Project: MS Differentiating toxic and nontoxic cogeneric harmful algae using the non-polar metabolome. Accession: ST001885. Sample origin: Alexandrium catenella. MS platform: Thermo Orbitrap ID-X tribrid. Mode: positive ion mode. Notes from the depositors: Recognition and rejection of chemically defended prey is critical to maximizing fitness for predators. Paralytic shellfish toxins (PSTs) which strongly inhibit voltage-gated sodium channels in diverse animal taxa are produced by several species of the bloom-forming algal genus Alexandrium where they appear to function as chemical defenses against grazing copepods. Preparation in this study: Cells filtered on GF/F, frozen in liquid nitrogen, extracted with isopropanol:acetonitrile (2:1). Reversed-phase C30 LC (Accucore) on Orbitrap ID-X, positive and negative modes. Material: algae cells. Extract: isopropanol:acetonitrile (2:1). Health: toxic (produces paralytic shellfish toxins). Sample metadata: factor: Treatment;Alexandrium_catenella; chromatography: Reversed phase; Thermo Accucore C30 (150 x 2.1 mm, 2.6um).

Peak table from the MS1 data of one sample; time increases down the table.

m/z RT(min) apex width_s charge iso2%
151.035 0.72 2.6e6 2 - -
170.066 0.72 2.2e6 2 - -
284.047 0.72 4.5e5 2 - -
250.950 0.72 4.3e5 3 - -
153.033 0.72 4.0e5 3 - -
194.060 0.73 4.0e6 5 1 -
213.091 0.73 1.7e6 2 - -
245.113 0.73 8.2e5 3 - -
318.937 0.73 6.5e5 3 1 28
252.144 0.73 5.8e5 3 - -
308.909 0.73 4.9e5 3 - -
570.359 0.73 4.6e5 3 - -
272.945 0.73 3.7e5 3 - -
299.160 0.74 2.2e6 3 1 -
180.102 0.74 1.8e6 3 1 -
171.044 0.74 1.6e6 6 - -
153.034 0.74 1.4e6 4 - -
347.145 0.74 1.4e6 3 1 -
202.180 0.74 9.7e5 3 - -
227.139 0.74 8.9e5 3 - -
614.385 0.74 8.3e5 4 2 -
658.411 0.74 8.2e5 4 2 -
702.438 0.74 5.8e5 4 2 -
724.451 0.74 5.7e5 5 - -
193.089 0.74 4.2e5 3 - -
174.149 0.75 1.4e6 3 1 -
210.992 0.75 1.2e6 3 1 30
221.021 0.75 1.1e6 4 1 -
200.964 0.75 9.4e5 3 - -
680.425 0.75 8.1e5 4 2 -
789.446 0.75 8.0e5 3 1 -
194.118 0.75 7.7e5 3 - -
258.922 0.75 6.8e5 3 - -
202.961 0.75 6.5e5 2 - -
592.372 0.75 6.0e5 4 1 -
181.108 0.75 6.0e5 4 - -
314.944 0.75 5.6e5 3 - -
260.113 0.75 4.4e5 6 - -
318.878 0.75 4.4e5 2 - -
316.941 0.75 4.1e5 3 - -
